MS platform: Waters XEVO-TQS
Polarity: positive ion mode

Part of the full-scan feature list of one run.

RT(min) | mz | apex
6.61 | 267.730 | 5.0e7
6.64 | 178.934 | 4.2e7
6.66 | 178.614 | 3.1e7
6.68 | 178.806 | 4.0e7
6.75 | 178.742 | 4.1e7
6.77 | 179.062 | 4.5e7
6.77 | 179.190 | 4.4e7
6.77 | 178.870 | 4.4e7
6.77 | 179.254 | 4.0e7
6.77 | 178.678 | 3.5e7
6.77 | 179.318 | 3.1e7
6.79 | 269.522 | 3.4e7
6.95 | 270.162 | 3.8e7
7.15 | 179.126 | 4.4e7
7.17 | 270.098 | 3.9e7
7.25 | 268.178 | 4.6e7
7.45 | 250.893 | 4.0e7
7.57 | 253.133 | 3.1e7
7.59 | 178.998 | 4.2e7
7.59 | 179.190 | 4.2e7
7.59 | 179.126 | 4.2e7
7.59 | 179.062 | 3.9e7
7.59 | 178.806 | 3.6e7
7.59 | 179.254 | 3.5e7
7.65 | 250.701 | 3.8e7
7.65 | 178.934 | 3.5e7
7.66 | 178.870 | 3.5e7
7.66 | 251.149 | 3.4e7
7.66 | 178.742 | 3.2e7
7.70 | 178.678 | 3.1e7
7.72 | 250.637 | 3.6e7
7.76 | 252.941 | 3.8e7
7.76 | 252.877 | 3.8e7
7.94 | 250.509 | 3.1e7
8.01 | 250.829 | 4.0e7
8.36 | 253.005 | 3.9e7
8.76 | 178.870 | 3.8e7
8.94 | 178.998 | 4.3e7
8.94 | 179.062 | 3.9e7
8.94 | 179.190 | 3.8e7
8.94 | 178.934 | 3.8e7
8.94 | 179.126 | 3.8e7
8.94 | 178.806 | 3.4e7
8.94 | 179.254 | 3.3e7
8.94 | 178.742 | 3.1e7
8.94 | 178.678 | 3.0e7
9.16 | 252.621 | 3.3e7
9.18 | 250.957 | 4.1e7
9.18 | 252.685 | 3.5e7
9.18 | 341.797 | 3.4e7
9.18 | 252.557 | 3.0e7
9.18 | 341.477 | 2.9e7
9.21 | 252.813 | 3.5e7
9.23 | 253.069 | 3.4e7
9.25 | 683.874 | 1.3e8
9.25 | 684.002 | 1.3e8
9.25 | 684.835 | 1.2e8
9.25 | 251.021 | 3.8e7
9.25 | 250.765 | 3.8e7
9.25 | 251.085 | 3.7e7
9.25 | 250.573 | 3.6e7
9.27 | 683.682 | 1.3e8
9.27 | 683.746 | 1.3e8
9.27 | 683.810 | 1.3e8
9.27 | 683.938 | 1.3e8
9.27 | 684.066 | 1.3e8
9.27 | 684.258 | 1.3e8
9.27 | 683.618 | 1.3e8
9.27 | 684.195 | 1.3e8
9.27 | 684.322 | 1.3e8
9.27 | 683.554 | 1.3e8
9.27 | 684.387 | 1.3e8
9.27 | 684.450 | 1.3e8
9.27 | 683.490 | 1.2e8
9.27 | 684.899 | 1.2e8
9.27 | 684.963 | 1.2e8
9.27 | 684.771 | 1.2e8
9.27 | 684.643 | 1.2e8
9.27 | 685.091 | 1.2e8
9.27 | 685.155 | 1.1e8
9.27 | 683.426 | 1.0e8
9.27 | 685.987 | 1.0e8
9.27 | 685.283 | 1.0e8
9.27 | 685.411 | 1.0e8
9.27 | 685.475 | 9.9e7
9.27 | 685.731 | 9.7e7
9.27 | 685.347 | 9.6e7
9.27 | 685.795 | 9.3e7
9.27 | 685.539 | 9.2e7
9.27 | 685.923 | 9.2e7
9.27 | 685.603 | 9.0e7
9.27 | 686.115 | 8.7e7
9.27 | 686.179 | 8.4e7
9.27 | 686.307 | 6.5e7
9.27 | 686.435 | 5.7e7
9.27 | 686.563 | 4.9e7
9.27 | 686.819 | 4.7e7
9.27 | 686.883 | 4.7e7
9.27 | 686.691 | 4.5e7
9.27 | 687.011 | 4.5e7
9.27 | 686.755 | 4.4e7
9.27 | 341.925 | 3.0e7
9.28 | 684.130 | 1.3e8
9.28 | 757.611 | 1.3e8
9.28 | 757.675 | 1.3e8
9.28 | 757.803 | 1.3e8
9.28 | 757.867 | 1.3e8
9.28 | 757.931 | 1.3e8
9.28 | 757.995 | 1.3e8
9.28 | 758.059 | 1.3e8
9.28 | 758.123 | 1.3e8
9.28 | 684.514 | 1.2e8
9.28 | 685.027 | 1.2e8
9.28 | 684.579 | 1.1e8
9.28 | 685.859 | 9.9e7
9.28 | 686.051 | 9.7e7
9.28 | 685.667 | 9.0e7
9.28 | 686.243 | 7.8e7
9.28 | 683.362 | 6.8e7
9.28 | 686.371 | 6.2e7
9.28 | 686.499 | 5.4e7
9.28 | 686.627 | 4.7e7
9.28 | 686.947 | 4.4e7
9.28 | 687.139 | 4.1e7
9.28 | 687.075 | 4.1e7
9.28 | 687.203 | 4.0e7
9.28 | 252.749 | 3.4e7
9.28 | 687.331 | 3.1e7
9.28 | 687.395 | 3.0e7
9.30 | 758.187 | 1.3e8
9.30 | 757.547 | 1.3e8
9.30 | 757.739 | 1.3e8
9.30 | 758.251 | 1.3e8
9.30 | 758.443 | 1.3e8
9.30 | 758.315 | 1.3e8
9.30 | 758.379 | 1.3e8
9.30 | 684.706 | 1.2e8
9.30 | 685.219 | 1.0e8
9.30 | 341.669 | 3.7e7
9.30 | 341.861 | 3.7e7
9.30 | 687.267 | 3.4e7
9.30 | 683.298 | 3.2e7
9.32 | 757.483 | 1.3e8
9.32 | 759.147 | 1.3e8
9.32 | 758.507 | 1.3e8
9.32 | 759.083 | 1.3e8
9.32 | 758.827 | 1.3e8
9.32 | 758.763 | 1.3e8
9.32 | 758.571 | 1.3e8
9.32 | 759.019 | 1.3e8
9.32 | 758.891 | 1.3e8
9.32 | 758.635 | 1.3e8
9.32 | 758.699 | 1.3e8
9.32 | 758.955 | 1.3e8
9.32 | 341.733 | 3.3e7
9.32 | 341.605 | 3.2e7
9.34 | 759.211 | 1.3e8
9.34 | 759.275 | 1.3e8
9.34 | 759.403 | 1.3e8
9.34 | 759.531 | 1.3e8
9.34 | 759.851 | 1.3e8
9.34 | 760.043 | 1.3e8
9.34 | 760.107 | 1.3e8
9.34 | 798.703 | 4.1e7
9.34 | 798.767 | 4.1e7
9.34 | 341.989 | 3.2e7
9.34 | 799.919 | 3.1e7
9.36 | 757.419 | 1.3e8
9.36 | 759.339 | 1.3e8
9.36 | 759.467 | 1.3e8
9.36 | 759.595 | 1.3e8
9.36 | 759.723 | 1.3e8
9.36 | 759.915 | 1.3e8
9.36 | 759.979 | 1.3e8
9.36 | 760.171 | 1.3e8
9.36 | 760.235 | 1.3e8
9.36 | 759.659 | 1.3e8
9.36 | 759.787 | 1.3e8
9.36 | 760.491 | 1.2e8
9.36 | 760.939 | 1.1e8
9.36 | 760.619 | 1.0e8
9.36 | 760.811 | 1.0e8
9.36 | 760.875 | 1.0e8
9.36 | 761.003 | 1.0e8
9.36 | 761.131 | 9.0e7
9.36 | 761.195 | 8.4e7
9.36 | 761.259 | 8.1e7
9.36 | 761.323 | 7.6e7
9.36 | 757.291 | 7.0e7
9.36 | 761.451 | 6.3e7
9.36 | 761.579 | 5.3e7
9.36 | 761.963 | 5.2e7
9.36 | 761.835 | 5.0e7
9.36 | 762.027 | 4.9e7
9.36 | 799.023 | 4.3e7
9.36 | 798.831 | 4.2e7
9.36 | 798.895 | 4.2e7
9.36 | 762.219 | 4.1e7
9.36 | 798.639 | 4.0e7
9.36 | 799.087 | 3.9e7
9.36 | 799.151 | 3.8e7
9.36 | 762.283 | 3.8e7
9.36 | 799.407 | 3.7e7
9.36 | 798.575 | 3.7e7
9.36 | 799.279 | 3.6e7
9.36 | 799.215 | 3.6e7
9.36 | 799.663 | 3.3e7
9.36 | 799.727 | 3.3e7
9.36 | 799.599 | 3.3e7
9.36 | 799.535 | 3.3e7
9.36 | 799.983 | 3.2e7
9.36 | 762.347 | 3.2e7
9.36 | 757.227 | 3.2e7
9.36 | 800.111 | 3.2e7
9.36 | 801.007 | 3.0e7
9.38 | 760.299 | 1.3e8
9.38 | 760.363 | 1.3e8
9.38 | 760.427 | 1.3e8
9.38 | 757.355 | 1.3e8
9.38 | 760.555 | 1.1e8
9.38 | 760.747 | 1.0e8
9.38 | 761.067 | 9.9e7
9.38 | 760.683 | 9.9e7
9.38 | 761.387 | 6.5e7
9.38 | 761.515 | 5.8e7
9.38 | 761.899 | 5.4e7
9.38 | 761.643 | 5.3e7
9.38 | 761.707 | 5.1e7
9.38 | 761.771 | 5.0e7
9.38 | 762.091 | 4.8e7
9.38 | 762.155 | 4.7e7
9.38 | 762.411 | 3.0e7
9.38 | 341.541 | 3.0e7
9.39 | 798.959 | 4.0e7
9.39 | 798.511 | 3.5e7
9.39 | 799.791 | 3.5e7
9.39 | 799.343 | 3.4e7
9.39 | 799.855 | 3.1e7
9.39 | 800.047 | 3.0e7
9.41 | 799.471 | 3.5e7
9.41 | 798.447 | 3.1e7
9.41 | 800.175 | 2.9e7
9.48 | 831.666 | 1.3e8
9.48 | 831.538 | 1.3e8
9.48 | 831.730 | 1.3e8
9.48 | 832.114 | 1.3e8
9.48 | 832.050 | 1.3e8
9.48 | 832.178 | 1.3e8
9.48 | 832.242 | 1.3e8
9.48 | 832.498 | 1.3e8
9.48 | 832.690 | 1.3e8
9.48 | 832.434 | 1.3e8
9.48 | 832.754 | 1.3e8
9.48 | 832.370 | 1.3e8
9.48 | 832.946 | 1.3e8
9.48 | 831.474 | 1.3e8
9.48 | 833.458 | 1.2e8
9.48 | 833.842 | 1.2e8
9.48 | 833.202 | 1.2e8
9.48 | 833.138 | 1.2e8
9.48 | 833.266 | 1.2e8
9.48 | 833.650 | 1.2e8
9.48 | 833.330 | 1.1e8
9.48 | 833.586 | 1.1e8
9.48 | 833.778 | 1.1e8
9.48 | 834.098 | 1.1e8
9.48 | 831.410 | 1.0e8
9.48 | 834.354 | 8.2e7
9.48 | 831.346 | 8.0e7
9.48 | 834.482 | 7.2e7
9.48 | 834.738 | 6.6e7
9.48 | 834.546 | 6.5e7
9.48 | 834.802 | 6.4e7
9.48 | 834.610 | 6.2e7
9.48 | 834.866 | 6.0e7
9.48 | 835.058 | 6.0e7
9.48 | 834.994 | 5.9e7
9.48 | 831.282 | 4.6e7
9.52 | 832.050 | 1.3e8
9.52 | 832.882 | 1.3e8
9.52 | 835.314 | 4.7e7
9.52 | 835.442 | 3.9e7
9.52 | 835.762 | 3.2e7
9.54 | 831.602 | 1.3e8
9.54 | 831.922 | 1.3e8
9.54 | 831.858 | 1.3e8
9.54 | 831.794 | 1.3e8
9.54 | 831.986 | 1.3e8
9.54 | 832.818 | 1.3e8
9.54 | 832.562 | 1.3e8
9.54 | 832.306 | 1.3e8
9.54 | 832.626 | 1.3e8
9.54 | 833.074 | 1.3e8
9.54 | 833.010 | 1.3e8
9.54 | 833.394 | 1.2e8
9.54 | 833.970 | 1.2e8
9.54 | 833.522 | 1.2e8
9.54 | 833.906 | 1.1e8
9.54 | 833.714 | 1.1e8
9.54 | 834.034 | 1.1e8
9.54 | 834.162 | 9.9e7
9.54 | 834.226 | 9.0e7
9.54 | 834.290 | 8.9e7
9.54 | 834.418 | 7.6e7
9.54 | 834.930 | 5.8e7
9.54 | 835.122 | 5.5e7
9.54 | 835.186 | 5.4e7
9.54 | 835.250 | 4.8e7
9.54 | 835.378 | 4.3e7
9.54 | 835.506 | 3.6e7
9.54 | 835.634 | 3.3e7
9.54 | 835.570 | 3.2e7
9.54 | 835.954 | 3.2e7
9.54 | 835.826 | 3.1e7
9.54 | 835.698 | 3.1e7
9.54 | 836.082 | 2.9e7
9.54 | 836.018 | 2.9e7
9.56 | 834.674 | 6.3e7
9.67 | 570.451 | 4.5e7
9.67 | 570.131 | 3.9e7
9.67 | 570.003 | 3.5e7
9.69 | 570.515 | 4.4e7
9.69 | 570.387 | 4.4e7
9.69 | 570.323 | 4.3e7
9.69 | 570.579 | 4.1e7
9.69 | 570.259 | 3.9e7
9.69 | 570.195 | 3.9e7
9.69 | 570.771 | 2.9e7
9.70 | 570.643 | 3.6e7
9.72 | 570.707 | 3.3e7
10.41 | 610.777 | 5.6e7
10.49 | 610.457 | 6.2e7
10.52 | 610.201 | 8.5e7
10.56 | 609.497 | 6.5e7
10.58 | 611.097 | 5.6e7
10.60 | 610.649 | 5.7e7
10.60 | 611.353 | 4.7e7
10.61 | 611.417 | 4.5e7
10.74 | 537.037 | 3.0e7
10.80 | 610.521 | 6.3e7
10.81 | 610.073 | 9.5e7
10.81 | 609.753 | 9.0e7
10.81 | 610.137 | 8.9e7
10.89 | 536.461 | 3.1e7
10.96 | 610.585 | 5.7e7
10.96 | 536.013 | 4.7e7
10.96 | 535.629 | 4.2e7
11.00 | 536.077 | 4.9e7
11.01 | 536.269 | 4.0e7
11.01 | 536.397 | 3.4e7
11.12 | 535.821 | 4.8e7
11.14 | 535.949 | 5.1e7
11.14 | 535.693 | 4.7e7
11.14 | 536.205 | 4.6e7
11.14 | 535.757 | 4.5e7
11.14 | 535.565 | 4.1e7
11.14 | 536.333 | 3.4e7
11.14 | 537.101 | 2.9e7
11.16 | 535.885 | 5.2e7
11.16 | 536.141 | 4.7e7
